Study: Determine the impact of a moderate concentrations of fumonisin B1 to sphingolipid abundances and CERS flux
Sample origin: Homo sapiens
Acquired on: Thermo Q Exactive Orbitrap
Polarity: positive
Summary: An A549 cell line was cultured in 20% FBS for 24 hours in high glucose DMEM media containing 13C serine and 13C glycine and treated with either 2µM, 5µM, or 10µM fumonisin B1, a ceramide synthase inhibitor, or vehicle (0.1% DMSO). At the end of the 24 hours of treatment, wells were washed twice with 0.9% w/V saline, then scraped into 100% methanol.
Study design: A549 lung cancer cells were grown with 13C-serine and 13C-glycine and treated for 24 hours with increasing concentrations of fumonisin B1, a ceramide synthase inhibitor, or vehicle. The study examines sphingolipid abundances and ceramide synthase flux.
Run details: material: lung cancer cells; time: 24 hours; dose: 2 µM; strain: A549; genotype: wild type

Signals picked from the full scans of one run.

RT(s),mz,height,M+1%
652,1599.916,3.5e5,113
652,664.492,3.3e5,-
652,840.557,2.8e5,-
653,657.235,6.4e5,-
653,1212.803,4.4e5,53
653,1577.933,4.3e5,76
653,891.301,3.7e5,-
653,1541.064,2.9e5,82
653,1408.038,2.2e5,74
653,1578.075,2.0e5,-
653,366.139,1.8e5,-
653,1602.080,8.3e5,109
653,871.569,5.9e5,55
653,916.591,5.4e5,82
653,721.585,4.7e5,37
653,1624.066,3.9e5,-
653,1595.965,3.8e5,-
653,899.565,3.0e5,67
653,1552.053,2.6e5,-
653,1599.069,2.4e5,88
653,791.456,2.4e5,-
653,974.268,2.2e5,-
653,773.317,1.7e5,-
653,1263.830,1.7e5,122
654,1530.070,1.5e6,72
654,1469.054,5.1e5,69
654,809.502,4.5e5,61
654,888.596,4.2e5,65
654,756.290,4.1e5,-
654,960.532,4.0e5,88
654,742.478,3.1e5,-
654,803.494,2.9e5,-
654,978.062,2.8e5,64
654,805.324,2.7e5,-
654,1533.080,2.0e5,-
654,664.457,1.9e5,-
654,788.296,7.4e5,43
654,611.540,5.4e5,48
654,500.472,4.4e5,32
654,692.315,2.9e5,-
654,730.255,2.3e5,-
654,565.519,2.0e5,-
654,521.456,1.9e5,-
655,512.472,1.2e6,-
655,661.438,1.1e6,56
655,1527.060,7.7e5,103
655,1553.059,2.5e5,-
655,605.375,2.4e5,-
655,806.492,1.9e5,-
655,702.434,1.9e5,-
655,784.510,1.2e6,62
655,736.491,3.9e5,61
655,798.278,3.3e5,-
655,662.475,3.3e5,-
655,789.524,2.5e5,-
655,1536.047,2.5e5,-
655,955.610,2.3e5,-
655,740.296,2.3e5,-
655,550.491,2.1e5,-
655,633.582,1.7e5,-
656,771.514,1.8e6,35
656,749.532,1.5e6,37
656,924.270,1.3e6,84
656,676.528,4.3e5,39
656,583.509,4.0e5,58
656,783.565,2.8e5,-
656,793.323,2.5e5,-
656,1454.051,2.1e5,-
656,952.588,2.0e5,-
656,1514.065,7.4e5,92
656,1512.054,2.7e5,-
656,866.573,2.2e5,-
657,1628.097,1.2e6,80
657,1645.127,3.8e5,75
657,1625.078,3.4e5,125
657,661.614,2.3e5,-
657,1743.148,2.2e5,-
657,1673.076,1.6e5,-
657,814.604,1.0e6,50
657,711.541,9.7e5,54
658,715.582,1.5e6,45
658,852.554,9.7e5,57
658,933.546,5.8e5,53
658,752.580,3.8e5,-
658,827.556,3.3e5,-
658,892.591,3.3e5,58
658,1674.081,3.2e5,-
658,616.538,2.7e5,-
658,973.805,2.7e5,-
658,454.108,2.6e5,-
658,738.647,2.5e5,-
658,927.821,2.4e5,-
658,724.527,1.7e5,-
659,719.570,1.2e6,52
659,911.565,1.1e6,57
659,692.594,8.3e5,-
659,1649.086,6.8e5,146
659,746.250,5.7e5,50
659,1772.104,5.7e5,64
659,531.548,3.3e5,-
659,512.531,3.2e5,-
659,763.276,3.1e5,-
659,904.824,2.8e5,-
659,1785.183,2.6e5,-
659,667.562,2.5e5,-
659,902.817,1.1e6,-
659,674.584,7.2e5,-
659,925.521,7.0e5,-
659,864.596,6.5e5,54
659,1580.159,6.1e5,81
659,795.549,5.6e5,-
659,756.701,4.4e5,-
659,1591.081,3.6e5,111
659,559.494,3.1e5,-
659,1818.161,2.9e5,-
659,1557.086,2.3e5,-
659,334.186,1.7e5,-
660,716.522,1.4e6,35
660,1767.150,1.1e6,100
660,1750.121,6.8e5,100
660,1791.651,5.2e5,-
660,495.526,4.4e5,-
660,1815.149,3.7e5,117
660,996.803,3.5e5,-
660,594.486,3.4e5,-
660,663.418,2.7e5,-
660,603.293,2.5e5,-
660,1454.873,2.5e5,-
660,361.273,2.5e5,-
660,744.271,2.3e5,-
660,862.539,2.2e5,-
660,727.575,2.0e5,-
660,828.554,1.6e6,63
660,341.305,1.0e6,-
660,1692.134,7.5e5,110
660,2234.932,5.2e5,79
660,735.571,4.8e5,-
660,714.505,4.5e5,-
660,923.789,3.3e5,-
660,953.837,2.8e5,-
660,814.274,2.0e5,-
661,447.347,6.8e5,-
661,714.280,5.7e5,-
661,796.553,2.7e5,-
662,1796.105,1.8e6,106
662,836.545,1.4e6,-
662,1726.111,1.3e6,81
662,1617.097,7.4e5,94
662,1676.103,6.8e5,113
662,2235.432,5.6e5,-
662,756.290,5.5e5,-
662,624.593,4.9e5,-
662,583.324,3.6e5,-
662,1579.082,3.5e5,97
662,869.554,3.4e5,-
662,1723.097,3.2e5,-
662,1792.655,3.0e5,-
662,1642.105,3.0e5,82
662,672.541,2.7e5,-
662,791.307,7.5e5,48
662,922.787,5.1e5,-
662,926.523,4.8e5,-
662,607.566,4.5e5,-
662,619.560,4.0e5,-
662,861.535,3.5e5,-
662,503.431,3.4e5,-
662,862.625,3.2e5,-
662,561.561,2.7e5,-
662,1139.760,2.3e5,-
663,654.259,8.7e5,-
663,692.334,6.8e5,-
663,1724.098,6.3e5,90
663,662.512,5.8e5,52
663,736.527,4.0e5,-
663,1696.162,3.7e5,138
663,321.173,3.1e5,-
663,664.457,2.8e5,-
663,796.263,2.7e5,-
663,1700.104,1.3e6,82
663,792.579,1.0e6,51
663,1675.099,6.6e5,-
663,1628.094,4.8e5,-
663,952.833,4.2e5,-
663,1656.111,4.0e5,-
663,795.627,2.2e5,-
664,708.554,1.2e6,41
664,1699.102,7.8e5,-
664,790.313,5.8e5,-
664,714.543,4.2e5,-
664,931.529,3.5e5,-
664,772.301,3.2e5,-
664,383.331,2.1e5,-
664,679.511,2.0e5,-
664,1606.101,8.0e5,86
664,876.290,6.2e5,46
664,858.280,6.0e5,-
664,1604.093,4.8e5,-
664,1760.181,4.5e5,104
664,926.818,3.1e5,-
664,1743.151,2.1e5,-
